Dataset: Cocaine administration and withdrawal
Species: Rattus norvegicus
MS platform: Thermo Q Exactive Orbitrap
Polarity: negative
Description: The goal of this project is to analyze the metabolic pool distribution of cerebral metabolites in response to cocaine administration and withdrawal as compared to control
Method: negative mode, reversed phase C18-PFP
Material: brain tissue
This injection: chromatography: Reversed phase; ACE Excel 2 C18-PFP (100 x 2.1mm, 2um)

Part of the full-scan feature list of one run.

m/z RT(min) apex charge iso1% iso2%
978.3 5.22 1.2e4 - - -
456.6 5.22 1.1e4 - - -
565.3 5.22 1.1e4 1 45 -
367.3 5.22 1.0e4 - - -
455.2 5.22 9.8e3 - - -
953.0 5.22 9.7e3 - - -
918.1 5.22 9.4e3 1 92 -
972.6 5.22 7.5e3 - - -
452.2 5.22 6.0e3 - - -
261.2 5.22 3.8e4 - - -
306.1 5.22 3.3e4 - - -
450.8 5.22 2.5e4 - - -
381.0 5.22 2.3e4 - - -
307.3 5.22 1.7e4 - - -
101.0 5.22 1.4e4 - - -
477.3 5.22 8.2e3 - - -
467.9 5.22 6.8e3 - - -
758.4 5.22 6.7e3 - - -
158.1 5.22 6.4e3 - - -
562.7 5.22 6.2e3 - - -
920.8 5.22 5.8e3 - - -
663.4 5.23 3.3e4 - - -
371.0 5.23 2.4e4 - - -
606.2 5.23 1.5e4 - - -
436.2 5.23 9.3e3 - - -
509.3 5.23 9.2e3 - - -
660.5 5.23 8.5e3 - - -
702.9 5.23 8.2e3 - - -
993.5 5.23 7.9e3 - - -
729.8 5.23 7.9e3 - - -
526.2 5.23 7.7e3 - - -
413.0 5.23 7.3e3 - - -
165.1 5.23 6.2e3 - - -
960.3 5.23 6.0e3 - - -
581.0 5.24 4.1e4 - - -
274.2 5.24 3.0e4 - - -
861.2 5.24 2.9e4 1 85 -
347.2 5.24 2.9e4 - - -
864.0 5.24 2.7e4 - - -
685.3 5.24 2.7e4 - - -
